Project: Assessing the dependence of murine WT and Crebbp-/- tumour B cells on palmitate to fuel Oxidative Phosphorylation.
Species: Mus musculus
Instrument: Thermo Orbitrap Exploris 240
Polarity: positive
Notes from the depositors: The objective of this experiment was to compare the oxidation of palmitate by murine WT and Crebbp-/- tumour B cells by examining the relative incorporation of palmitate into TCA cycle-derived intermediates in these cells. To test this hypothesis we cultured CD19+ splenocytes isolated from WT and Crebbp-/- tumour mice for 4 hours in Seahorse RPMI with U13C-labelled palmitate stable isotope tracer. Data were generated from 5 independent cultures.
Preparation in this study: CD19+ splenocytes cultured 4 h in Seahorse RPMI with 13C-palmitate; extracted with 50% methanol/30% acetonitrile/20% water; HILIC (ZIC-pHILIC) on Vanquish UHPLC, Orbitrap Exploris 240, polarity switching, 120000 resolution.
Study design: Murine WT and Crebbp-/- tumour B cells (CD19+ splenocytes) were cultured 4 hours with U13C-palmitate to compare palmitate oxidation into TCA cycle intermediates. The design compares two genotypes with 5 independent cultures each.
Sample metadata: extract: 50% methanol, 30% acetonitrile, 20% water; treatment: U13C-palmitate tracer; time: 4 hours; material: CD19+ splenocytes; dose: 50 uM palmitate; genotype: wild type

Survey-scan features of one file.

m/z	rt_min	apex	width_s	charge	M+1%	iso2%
85.076	0.07	8.9e5	4	-	-	-
103.087	0.07	5.9e5	4	-	-	-
98.071	0.07	4.4e5	4	-	-	-
124.087	0.07	2.1e5	4	-	-	-
85.076	0.26	1.0e6	7	-	-	-
103.087	0.26	7.3e5	4	-	-	-
98.071	0.26	6.3e5	4	-	-	-
186.124	0.26	4.5e5	39	-	-	-
124.087	0.26	2.3e5	6	-	-	-
101.071	0.26	1.5e5	7	-	-	-
339.170	0.26	1.0e5	8	-	-	-
212.088	0.37	2.1e5	15	-	-	-
95.061	0.39	8.3e5	6	-	-	-
194.085	0.40	8.4e5	8	-	-	-
103.087	0.40	1.9e5	4	-	-	-
85.076	0.40	1.8e5	4	-	-	-
103.087	0.47	1.0e6	4	-	-	-
98.071	0.47	4.7e5	4	-	-	-
101.071	0.47	1.8e5	4	-	-	-
124.087	0.47	1.8e5	4	-	-	-
95.061	0.50	8.3e5	10	-	-	-
212.088	0.50	2.1e5	18	-	-	-
213.101	0.52	8.0e4	49	-	-	-
194.085	0.58	8.9e5	16	-	-	-
85.076	0.63	7.6e5	4	-	-	-
98.071	0.63	5.9e5	4	-	-	-
103.087	0.63	5.0e5	4	-	-	-
124.087	0.63	1.7e5	7	-	-	-
101.071	0.63	1.4e5	4	-	-	-
182.190	0.68	4.9e5	10	-	-	-
98.071	0.81	9.7e5	4	-	-	-
124.087	0.81	3.4e5	6	-	-	-
101.071	0.81	2.0e5	4	-	-	-
339.170	0.81	8.2e4	6	-	-	-
194.085	0.84	8.6e5	16	-	-	-
182.190	0.84	6.4e5	12	-	-	-
186.124	0.84	3.7e5	11	-	-	-
212.088	0.89	2.6e5	28	-	-	-
551.708	0.89	5.8e4	16	-	-	-
98.071	0.92	9.1e5	4	-	-	-
103.087	0.92	7.8e5	4	-	-	-
212.100	0.92	3.9e5	11	-	-	-
182.190	0.94	6.4e5	14	1	16	-
124.087	0.94	3.8e5	4	-	-	-
101.071	0.94	2.1e5	5	-	-	-
140.082	0.94	7.5e4	17	-	-	-
87.055	0.94	5.6e4	7	-	-	-
126.103	0.95	1.1e5	6	-	-	-
122.071	0.95	1.1e5	7	-	-	-
212.090	0.98	2.5e5	17	-	-	-
536.141	0.98	4.7e4	47	-	-	-
95.061	1.05	8.4e5	12	-	-	-
194.118	1.08	7.3e5	5	-	-	-
550.709	1.08	1.1e5	48	2	50	-
212.089	1.11	2.7e5	12	-	-	-
103.087	1.13	3.6e5	3	-	-	-
101.071	1.13	1.1e5	6	-	-	-
797.531	1.16	5.3e4	4	-	-	-
212.102	1.18	3.8e5	16	-	-	-
792.575	1.18	3.7e5	4	1	51	-
280.121	1.18	2.5e5	6	-	-	-
782.611	1.18	2.2e5	8	-	-	-
339.289	1.18	1.6e5	6	-	-	-
422.185	1.18	1.4e5	6	-	-	-
505.222	1.18	1.3e5	8	-	-	-
421.200	1.18	9.4e4	4	-	-	-
396.169	1.18	5.8e4	6	-	-	-
766.560	1.19	6.9e5	6	1	44	-
212.100	1.19	5.7e5	6	-	-	-
627.535	1.19	4.6e5	9	1	45	-
810.530	1.19	3.9e5	7	1	50	-
92.950	1.19	2.4e5	7	-	-	-
864.575	1.19	2.3e5	6	-	-	-
860.544	1.19	1.8e5	6	1	66	-
888.569	1.19	1.7e5	8	-	-	-
337.274	1.19	1.4e5	6	-	-	-
862.560	1.19	1.4e5	5	1	75	-
506.206	1.19	1.0e5	5	-	-	-
672.343	1.19	8.1e4	5	-	-	-
361.274	1.19	8.0e4	5	-	-	-
840.576	1.21	9.8e5	8	1	50	17
892.614	1.21	4.7e5	7	1	46	-
86.952	1.21	3.3e5	3	-	-	-
824.566	1.21	2.1e5	6	-	-	-
90.283	1.21	1.4e5	5	-	-	-
434.780	1.21	1.3e5	5	-	-	-
577.519	1.21	1.2e5	6	-	-	-
87.616	1.21	1.1e5	6	-	-	-
93.061	1.21	9.7e4	5	-	-	-
876.560	1.22	8.0e5	8	1	53	-
808.513	1.22	7.4e5	8	1	44	-
760.513	1.22	4.5e5	8	1	48	-
762.528	1.22	4.2e5	9	1	60	-
784.513	1.22	4.0e5	12	1	49	-
72.815	1.22	3.2e5	4	-	-	-
90.066	1.22	3.1e5	16	-	-	-
786.529	1.22	3.0e5	12	1	50	-
834.529	1.22	3.0e5	8	1	60	-
441.788	1.22	2.4e5	6	2	52	-
628.197	1.22	2.0e5	7	3	102	-
87.400	1.22	2.0e5	19	-	-	-
417.159	1.22	1.9e5	6	-	-	-
740.369	1.22	1.9e5	5	-	-	-
605.316	1.22	1.8e5	6	-	-	-
682.364	1.22	1.7e5	6	-	-	-
871.570	1.22	1.4e5	6	-	-	-
84.286	1.24	9.3e5	3	-	-	-
698.499	1.24	7.1e5	12	1	57	-
887.565	1.24	3.7e5	7	-	-	-
538.163	1.24	2.5e5	21	-	-	-
674.463	1.24	2.4e5	9	-	-	-
776.233	1.24	2.0e5	3	-	-	-
662.572	1.24	1.8e5	7	-	-	-
612.164	1.24	1.6e5	6	-	-	-
526.362	1.24	1.5e5	5	-	-	-
460.294	1.24	1.4e5	6	-	-	-
852.560	1.24	1.3e5	6	-	-	-
570.627	1.24	1.2e5	5	-	-	-
859.533	1.24	1.1e5	7	-	-	-
70.926	1.25	8.0e5	9	-	-	-
880.590	1.25	3.8e5	7	-	-	-
554.176	1.25	3.7e5	8	-	-	-
85.395	1.25	3.5e5	9	-	-	-
83.170	1.25	3.4e5	13	-	-	-
685.204	1.25	3.1e5	12	-	-	-
71.038	1.25	2.8e5	12	-	-	-
782.533	1.25	2.8e5	10	-	-	-
857.589	1.25	2.7e5	13	-	-	-
87.288	1.25	2.2e5	4	-	-	-
629.198	1.25	2.2e5	3	-	-	-
463.131	1.25	2.2e5	10	-	-	-
666.369	1.25	2.1e5	6	-	-	-
702.214	1.25	2.0e5	8	-	-	-
800.563	1.25	1.7e5	6	-	-	-
424.363	1.25	1.6e5	6	-	-	-
83.281	1.25	1.6e5	6	-	-	-
85.507	1.25	1.5e5	10	-	-	-
88.062	1.25	1.2e5	5	-	-	-
742.540	1.27	1.0e6	16	1	44	-
780.577	1.27	8.6e5	15	1	31	-
717.526	1.27	6.8e5	10	-	-	-
854.570	1.27	5.1e5	12	-	-	-
684.203	1.27	4.3e5	10	-	-	-
351.243	1.27	3.6e5	7	3	59	-
860.615	1.27	2.9e5	16	-	-	-
757.580	1.27	2.7e5	12	-	-	-
480.157	1.27	2.6e5	7	-	-	-
294.861	1.27	2.4e5	8	-	-	-
788.523	1.27	2.1e5	15	1	64	-
690.507	1.27	2.1e5	16	-	-	-
425.775	1.27	1.9e5	8	-	-	-
82.281	1.27	1.5e5	6	-	-	-
738.544	1.27	1.4e5	5	-	-	-
615.557	1.27	1.3e5	11	-	-	-
84.947	1.27	1.2e5	5	-	-	-
625.519	1.27	1.2e5	7	-	-	-
86.728	1.27	1.2e5	10	-	-	-
825.643	1.28	6.6e5	12	-	-	-
89.843	1.28	6.4e5	5	-	-	-
777.563	1.28	6.2e5	17	-	-	-
858.601	1.28	4.3e5	16	1	50	-
805.557	1.28	3.8e5	10	-	-	-
547.400	1.28	3.4e5	8	-	-	-
722.512	1.28	3.0e5	11	-	-	-
533.281	1.28	2.5e5	16	-	-	-
680.481	1.28	2.5e5	8	-	-	-
226.994	1.28	2.3e5	22	-	-	-
772.528	1.28	2.1e5	16	-	-	-
92.734	1.28	1.7e5	8	-	-	-
419.316	1.30	6.7e5	15	-	-	-
778.576	1.30	5.7e5	15	1	64	-
447.347	1.30	5.2e5	10	-	-	-
628.552	1.30	4.5e5	10	1	46	-
89.619	1.30	3.8e5	13	-	-	-
389.112	1.30	3.5e5	10	-	-	-
804.662	1.30	2.7e5	19	-	-	-
702.543	1.30	2.5e5	18	-	-	-
755.576	1.30	2.2e5	10	-	-	-
297.083	1.30	1.9e5	5	-	-	-
764.581	1.30	1.3e5	8	-	-	-
796.585	1.31	9.0e5	13	1	56	-
90.067	1.31	8.9e5	15	-	-	-
87.176	1.31	8.0e5	14	-	-	-
792.693	1.31	7.0e5	16	1	33	-
720.553	1.31	6.1e5	13	1	52	-
816.591	1.31	3.7e5	15	1	64	-
89.955	1.31	3.5e5	14	-	-	-
82.515	1.31	3.0e5	19	-	-	-
738.508	1.31	2.9e5	11	-	-	-
87.175	1.31	2.6e5	15	-	-	-
88.401	1.31	2.5e5	16	-	-	-
716.559	1.31	2.5e5	14	-	-	-
80.503	1.31	2.4e5	16	-	-	-
790.576	1.31	2.3e5	10	1	59	-
89.731	1.31	2.1e5	10	-	-	-
371.101	1.31	2.1e5	9	-	-	-
360.319	1.31	2.0e5	11	-	-	-
299.258	1.31	1.7e5	7	-	-	-
704.523	1.33	9.5e5	13	1	41	-
87.064	1.33	9.5e5	15	-	-	-
